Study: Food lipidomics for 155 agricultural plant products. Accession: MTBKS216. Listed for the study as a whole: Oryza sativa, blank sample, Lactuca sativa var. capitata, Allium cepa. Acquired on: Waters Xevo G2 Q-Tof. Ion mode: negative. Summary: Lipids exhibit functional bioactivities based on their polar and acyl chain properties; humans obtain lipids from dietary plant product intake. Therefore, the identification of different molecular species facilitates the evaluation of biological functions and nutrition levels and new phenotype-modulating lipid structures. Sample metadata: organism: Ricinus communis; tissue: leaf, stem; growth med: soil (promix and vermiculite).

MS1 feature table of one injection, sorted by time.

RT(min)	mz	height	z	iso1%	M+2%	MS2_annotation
4.69	802.566	6.5e3	1	28	-
4.69	581.527	3.0e3	-	-	-
4.69	819.565	1.5e3	-	-	-
4.70	991.657	1.1e3	-	-	-
4.70	158.976	1.1e3	-	-	-
4.70	669.451	8.9e2	-	-	-
4.73	968.508	3.5e3	1	93	47
4.73	990.529	2.9e3	1	68	43
4.73	967.529	9.2e2	-	-	-
4.75	951.513	5.3e4	1	76	46
4.75	1065.486	3.7e3	1	72	42
4.75	941.481	1.7e3	-	-	-
4.75	965.529	1.5e3	-	-	-
4.75	1014.538	1.2e3	-	-	-
4.75	989.543	1.0e3	-	-	-
4.76	942.482	2.1e3	1	86	-
4.76	774.605	1.4e3	-	-	-
4.76	1021.500	9.6e2	-	-	-
4.79	840.582	1.4e3	1	65	-
4.79	158.978	1.3e3	-	-	-
4.80	817.562	1.8e3	-	-	-
4.80	768.560	1.4e3	-	-	-
4.80	819.562	1.0e3	-	-	-
4.82	860.647	9.7e3	1	42	14	C47H90NO12-
4.82	850.619	6.5e3	1	55	48	C46H89ClNO10-
4.82	827.590	6.2e3	1	61	23
4.82	814.641	5.4e3	1	60	14
4.82	844.585	1.8e3	-	-	-
4.82	975.618	9.6e2	1	40	-
4.84	877.637	4.3e3	1	52	24
4.84	974.623	1.4e3	1	81	27
4.84	818.567	1.2e3	-	-	-
4.86	806.590	1.0e3	-	-	-
4.87	695.465	1.3e3	-	-	-
4.87	802.562	1.3e3	-	-	-
4.87	960.696	1.2e3	-	-	-
4.87	672.466	8.9e2	-	-	-
4.88	701.554	1.9e3	1	44	-
4.88	514.426	3.2e3	1	33	9
4.89	180.840	1.4e3	-	-	-
4.89	718.541	9.8e2	-	-	-
4.89	744.557	1.7e3	1	44	-
4.89	776.618	5.7e3	1	58	23
4.89	515.424	1.7e3	-	-	-
4.89	780.610	9.4e2	-	-	-
4.90	100.933	1.7e3	-	-	-
4.90	450.351	1.4e3	-	-	-
4.91	952.514	1.6e3	-	-	-
4.92	671.467	2.5e3	-	-	-
4.92	669.447	1.4e3	1	49	-
4.93	935.516	7.5e3	1	78	47
4.93	781.610	1.2e3	-	-	-
4.94	953.521	1.6e3	1	38	-
4.94	842.585	1.3e3	-	-	-
4.95	957.621	1.1e3	-	-	-
4.96	822.569	9.0e2	-	-	-
4.97	859.631	1.6e3	1	73	-
4.97	938.532	9.7e2	-	-	-
4.97	299.258	1.6e3	-	-	-
4.98	832.607	7.7e3	1	46	24	PC 36:1, C44H86NO8P [M+HCOO]-
4.98	842.621	5.5e3	1	57	22
4.99	743.569	6.3e3	1	60	14
4.99	733.541	1.4e3	1	49	62
4.99	854.588	9.9e2	-	-	-
5.00	531.441	6.8e3	1	37	6
5.00	760.560	1.5e3	-	-	-
5.02	697.472	1.0e3	-	-	-
5.02	953.522	1.4e3	-	-	-
5.02	691.432	1.1e3	1	27	-
5.02	532.449	1.1e3	-	-	-
5.03	804.584	1.0e3	-	-	-
5.04	842.598	2.6e3	1	74	36
5.04	891.646	2.5e3	-	-	-
5.04	891.658	2.4e3	-	-	-
5.04	988.639	8.9e2	1	54	-
5.04	875.666	3.1e3	1	32	-
5.04	829.663	1.0e3	-	-	-
5.05	776.619	1.2e3	1	25	-
5.05	864.634	4.2e3	1	56	48
5.05	892.648	1.3e3	1	39	-
5.06	874.661	4.7e3	-	-	-
5.06	892.661	1.3e3	-	-	-
5.06	771.573	1.8e3	-	-	-
5.06	970.524	1.4e3	-	-	-
5.07	953.525	2.1e3	1	69	-
5.07	671.459	2.0e3	1	54	-
5.07	503.410	1.6e3	-	-	-
5.07	775.628	1.4e3	-	-	-
5.07	865.630	2.0e3	-	-	-
5.08	868.646	1.2e3	-	-	-
5.08	776.628	1.0e3	1	36	-
5.09	970.534	1.5e3	-	-	-
5.09	829.597	1.9e3	-	-	-
5.10	858.626	1.6e3	1	44	-
5.10	669.455	1.2e3	-	-	-
5.11	829.606	1.7e3	-	-	-
5.11	693.454	9.2e2	1	55	-
5.11	770.567	1.9e3	-	-	-
5.12	969.525	1.9e3	1	77	-
5.12	790.634	2.5e3	-	-	-
5.13	697.483	1.2e3	-	-	-
5.13	791.646	1.1e3	-	-	-
5.14	695.463	1.3e3	1	49	-
5.14	670.458	1.0e3	-	-	-
5.14	802.568	9.4e2	1	64	-
5.14	158.975	1.4e3	-	-	-
5.14	626.552	1.0e3	1	21	-
5.16	609.558	3.2e3	1	44	-
5.16	883.540	2.7e3	1	74	17
5.18	715.584	9.8e2	-	-	-
5.19	698.597	1.2e3	-	-	-
5.19	999.570	1.2e3	-	-	-
5.21	955.535	5.5e3	-	-	-
5.21	956.525	3.2e3	-	-	-
5.21	987.565	1.7e3	-	-	-
5.21	197.809	1.0e3	-	-	-
5.23	938.697	7.1e3	-	-	-
5.23	927.511	4.3e3	1	73	82
5.23	1081.411	1.9e3	1	74	-
5.23	1054.524	1.3e3	-	-	-
5.23	195.812	1.2e3	-	-	-
5.25	937.538	5.5e5	1	73	41
5.25	951.555	1.5e4	1	72	42
5.25	1079.417	1.2e3	-	-	-
5.25	990.508	1.2e3	-	-	-
5.25	545.460	9.0e2	-	-	-
5.26	954.533	8.9e3	-	-	-
5.28	888.682	7.9e3	1	67	18
5.28	1051.519	5.7e3	1	100	63
5.28	842.672	3.5e3	1	44	-
5.28	1000.570	1.4e3	1	63	-
5.28	957.539	1.3e3	1	39	20
5.28	1003.555	1.1e3	-	-	-
5.31	976.561	3.3e3	1	70	48
5.31	878.652	2.5e3	1	65	-
5.31	975.567	1.9e3	-	-	-
5.31	988.560	1.9e3	1	88	-
5.31	1004.572	1.3e3	-	-	-
5.33	905.671	2.1e3	1	44	-
5.37	997.566	2.0e3	1	51	-
5.37	805.656	1.6e3	-	-	-
5.38	804.655	1.7e3	-	-	-
5.38	158.975	1.6e3	-	-	-
5.38	654.612	1.6e3	-	-	-
5.39	700.611	2.4e3	1	49	-
5.39	997.553	2.1e3	1	49	-
5.39	690.586	2.0e3	1	47	51
5.39	669.457	1.4e3	1	32	-
5.39	717.603	2.3e3	1	52	-
5.39	695.471	1.0e3	-	-	-
5.39	109.041	1.0e3	-	-	-
5.40	671.467	1.7e3	1	42	-
5.40	697.484	1.1e3	-	-	-
5.40	693.452	1.1e3	-	-	-
5.44	870.669	1.5e4	1	56	17	C49H92NO11-
5.44	860.641	6.4e3	1	61	64
5.44	887.664	5.0e3	1	59	21
5.44	984.649	1.9e3	1	62	-
5.44	729.603	1.1e3	1	72	-
5.44	702.590	1.1e3	1	45	-
5.45	765.624	4.7e3	1	58	40
5.45	824.665	4.0e3	1	54	25
5.45	771.604	1.9e3	-	-	-
5.45	922.633	1.3e3	1	59	31
5.45	712.609	1.2e3	-	-	-
5.47	811.627	4.7e3	1	55	-
5.47	573.455	3.6e3	1	36	14
5.47	467.450	2.5e3	1	33	-
5.48	974.727	1.3e3	1	45	-
5.48	802.595	9.6e2	-	-	-
5.49	100.933	1.4e3	-	-	-
5.50	559.475	1.6e4	1	41	10	C36H63O4-
5.50	892.671	3.6e3	1	67	51
5.50	919.689	3.1e3	1	45	21
5.50	719.456	1.8e3	1	49	-
5.50	867.641	1.3e3	-	-	-
5.50	954.668	1.0e3	-	-	-
5.51	902.698	6.0e3	1	43	-
5.51	856.694	2.6e3	-	-	-
5.53	880.635	1.3e3	-	-	-
5.55	937.539	7.5e4	1	73	46
5.55	954.531	5.2e3	1	58	35
5.55	798.609	2.2e3	-	-	-
5.55	976.557	2.1e3	-	-	-
5.55	879.644	2.1e3	-	-	-
5.55	180.840	1.9e3	-	-	-
5.55	799.610	1.9e3	1	18	-
5.55	975.569	1.4e3	-	-	-
5.55	952.539	1.4e3	1	69	-
5.57	531.445	3.4e4	1	41	12
5.57	1423.983	5.6e3	-	-	-
5.57	691.424	5.0e3	-	-	-
5.57	1425.986	3.9e3	1	44	-
5.57	1052.519	2.9e3	1	70	24
5.57	927.511	2.8e3	1	66	62
5.57	176.843	2.0e3	-	-	-
5.57	1005.545	1.4e3	-	-	-
5.60	1051.523	2.1e3	-	-	-
5.63	704.607	1.1e3	-	-	-
5.65	898.648	1.3e3	-	-	-
5.67	881.653	1.0e4	1	70	17
5.67	871.623	2.4e3	1	72	-
5.67	876.664	1.1e3	1	46	-
5.67	698.490	9.0e2	-	-	-
5.68	726.626	7.8e3	1	45	20	C43H84NO7-
5.68	680.622	5.3e3	1	42	8
5.70	716.599	5.8e3	1	51	47
5.70	743.618	5.6e3	1	48	-
5.70	884.677	4.1e3	1	43	28
5.70	874.655	2.4e3	1	34	-
5.70	843.682	1.4e3	1	78	-
5.70	901.673	1.2e3	-	-	-
5.71	840.604	3.3e3	1	50	28
5.72	727.635	3.2e3	-	-	-
5.72	841.604	1.6e3	1	59	-
5.72	976.747	1.4e3	1	46	-
5.72	669.449	1.2e3	-	-	-
5.72	587.471	1.1e3	-	-	-
5.72	765.637	9.2e2	1	69	-
5.73	976.736	1.1e3	1	56	-
5.74	909.687	1.3e3	-	-	-
5.75	916.713	8.9e3	1	64	25	C51H98NO12-
5.75	1030.689	1.7e3	1	64	39
5.75	573.489	9.3e2	1	35	-
5.76	906.684	7.5e3	1	47	47
5.76	933.705	4.7e3	1	57	19
5.76	423.422	3.5e3	1	30	-
5.76	968.669	1.5e3	1	58	-
5.78	871.707	2.0e3	1	31	-
5.79	824.627	2.5e3	1	79	-
5.79	813.624	1.4e3	-	-	-
5.81	869.656	1.4e3	-	-	-
5.82	812.622	2.6e3	-	-	-
5.82	608.448	9.5e2	-	-	-
5.83	545.460	2.0e4	1	42	8	C35H61O4-
5.83	1096.734	1.6e3	1	62	-
5.83	1071.719	1.5e3	-	-	-
5.84	1079.742	8.7e3	1	72	31
5.84	881.657	3.6e3	1	59	-
5.85	1069.713	1.8e3	-	-	-
5.85	698.635	1.1e3	1	39	-
5.87	728.644	1.1e4	1	48	-
5.87	745.635	6.1e3	1	62	-
5.87	682.639	6.1e3	1	48	-
5.87	718.614	5.7e3	1	48	48
5.87	857.655	1.7e3	1	54	-
5.87	844.626	9.9e2	-	-	-
5.92	780.606	2.7e3	1	54	-
5.93	888.673	3.9e3	1	43	48
5.93	695.649	1.1e3	1	26	-
5.93	898.703	6.0e3	1	58	-
5.93	710.634	3.2e3	1	67	24
5.93	780.612	2.0e3	1	74	-
5.93	852.703	1.0e3	-	-	-
5.94	915.688	2.2e3	1	59	-
5.94	694.635	2.0e3	-	-	-
5.94	874.645	1.3e3	-	-	-
5.94	732.617	1.2e3	-	-	-
5.95	740.644	3.4e3	1	76	17
5.95	700.607	1.1e3	1	61	-
5.95	731.620	1.1e3	-	-	-
5.95	727.631	1.1e3	-	-	-
5.95	854.627	1.1e3	1	74	-
5.96	757.635	2.4e3	1	63	-
5.97	883.671	1.2e4	1	59	21
5.97	873.640	2.5e3	-	-	-
5.97	601.488	1.8e3	-	-	-
5.97	100.934	1.2e3	-	-	-
5.98	875.643	1.2e3	1	37	-
5.99	900.666	1.4e3	-	-	-
5.99	602.495	1.3e3	1	31	-
5.99	920.702	1.1e3	1	55	-
6.00	587.509	1.2e3	1	27	-
6.01	838.640	2.0e3	-	-	-
6.01	930.733	1.3e3	-	-	-
6.01	766.622	8.9e2	-	-	-
6.03	845.658	2.9e3	1	64	45
6.03	835.624	1.3e3	-	-	-
6.03	587.502	1.0e3	-	-	-
6.04	826.636	7.9e3	1	50	20	PE 42:2, C47H90NO8P [M-H]-
6.04	839.644	9.1e2	1	41	66
6.05	857.656	6.2e3	1	58	17
6.05	764.613	5.2e3	1	57	-
6.05	437.438	3.2e3	1	46	-
6.05	847.623	1.1e3	-	-	-
6.05	812.621	9.5e2	-	-	-
6.07	848.628	9.6e2	-	-	-
6.08	559.476	6.4e4	1	36	9	C36H63O4-
6.09	869.563	2.2e4	1	67	23
6.09	719.460	1.2e3	-	-	-
6.11	729.642	1.3e3	1	52	-
6.11	696.654	1.2e3	-	-	-
6.11	856.644	9.0e2	-	-	-
6.12	712.647	4.2e3	1	46	8
6.12	702.618	1.9e3	-	-	-
6.12	743.666	1.7e3	-	-	-
6.12	732.634	1.5e3	1	53	-
6.12	1081.759	1.5e3	-	-	-
6.18	859.670	1.7e4	1	58	19
6.18	754.655	3.7e3	1	50	12
6.18	849.642	3.4e3	1	46	55
6.18	744.630	2.4e3	1	47	51
6.18	708.651	1.7e3	-	-	-
6.18	709.655	1.5e3	-	-	-
6.18	724.650	1.5e3	1	64	-
6.18	876.659	1.3e3	-	-	-
6.19	771.645	2.7e3	1	53	11
6.20	745.628	1.3e3	-	-	-
6.20	868.642	1.0e3	-	-	-
6.24	852.649	1.7e3	-	-	-
6.24	944.748	1.0e3	-	-	-
6.24	795.632	1.0e3	-	-	-
6.24	197.810	9.6e2	-	-	-
6.26	1441.927	1.3e3	1	114	-
6.27	875.650	1.2e3	-	-	-
6.27	1441.913	1.3e3	-	-	-
6.27	842.649	1.2e3	-	-	-
6.28	885.688	3.4e3	1	58	21
6.30	840.651	4.3e3	1	53	-
6.31	871.567	1.3e3	-	-	-
6.33	451.453	3.7e4	1	32	6
6.33	903.911	1.1e3	1	69	-
6.33	1047.725	9.0e2	1	54	69
6.33	573.492	5.8e3	1	39	-
6.33	1057.757	2.8e3	1	52	27
6.34	585.494	9.6e2	-	-	-
6.36	100.936	1.4e3	-	-	-
6.36	711.666	1.1e3	1	28	-
6.37	746.646	3.6e3	1	53	33
6.37	773.664	2.7e3	1	50	16
6.37	726.664	2.6e3	-	-	-
6.37	710.669	2.1e3	1	55	15
6.37	871.661	1.0e3	-	-	-
6.37	743.663	9.9e2	-	-	-
6.38	756.673	4.1e3	1	54	-
6.38	695.467	1.1e3	-	-	-
6.40	727.662	9.6e2	-	-	-
6.40	1083.770	1.9e3	-	-	-
6.40	870.638	1.0e3	-	-	-
6.42	1005.761	1.4e3	1	65	-
6.42	1084.777	1.3e3	-	-	-
6.43	756.664	1.3e3	-	-	-
6.43	728.631	1.5e3	-	-	-
6.43	828.648	9.6e2	-	-	-
6.44	738.661	2.5e3	1	51	23
6.45	176.844	1.9e3	-	-	-
6.45	158.976	1.3e3	-	-	-
6.45	755.652	1.0e3	-	-	-
6.46	669.453	1.0e3	-	-	-
6.48	697.484	1.1e3	-	-	-
6.48	180.840	1.3e3	-	-	-
6.51	1443.932	3.4e3	1	96	50
6.54	854.664	3.8e3	1	61	-
6.54	765.617	9.9e2	1	43	-
6.56	1446.952	1.2e3	1	25	-
6.57	764.609	1.3e3	-	-	-
6.58	587.504	4.7e3	1	43	-
6.60	465.469	8.6e3	1	39	7
6.60	740.677	2.1e3	-	-	-
6.60	1378.971	1.4e3	-	-	-
6.61	1377.967	9.3e2	-	-	-
6.62	158.975	1.4e3	1	18	-
6.66	877.661	9.7e2	-	-	-
6.66	887.696	2.7e3	1	64	-
6.69	695.467	8.9e2	-	-	-
6.69	197.808	1.1e3	-	-	-
6.70	671.463	1.4e3	1	35	-
6.72	100.933	1.6e3	-	-	-
6.76	1445.949	4.4e3	1	90	-
6.76	848.599	1.1e3	1	50	-
6.78	180.840	1.4e3	-	-	-
6.79	669.452	1.1e3	-	-	-
6.79	671.465	1.7e3	-	-	-
6.80	1468.946	1.3e3	-	-	-
6.81	722.468	1.0e3	-	-	-
6.81	176.843	1.9e3	-	-	-
6.82	109.039	1.2e3	-	-	-
6.83	197.808	1.1e3	-	-	-
6.83	142.881	9.7e2	-	-	-
6.83	178.842	2.6e3	-	-	-
6.83	695.468	9.9e2	-	-	-
6.85	559.437	2.6e3	1	43	-
6.85	479.484	1.0e4	1	34	-
6.90	862.616	6.3e3	1	69	28
6.92	864.620	1.4e3	-	-	-
6.94	109.039	1.1e3	-	-	-
6.95	697.484	1.2e3	-	-	-
6.98	1405.999	1.2e3	-	-	-
6.98	1447.965	3.2e3	1	94	53
6.99	671.466	1.2e3	-	-	-
7.01	1445.940	9.4e2	-	-	-
7.01	882.696	1.5e3	-	-	-
7.02	109.041	1.0e3	-	-	-
7.03	299.204	9.3e2	-	-	-
7.07	671.470	1.4e3	-	-	-
7.07	197.809	1.0e3	-	-	-
7.10	573.455	1.5e3	-	-	-
7.11	180.840	1.1e3	-	-	-
7.11	671.471	1.2e3	-	-	-
7.12	493.499	1.6e3	1	44	-
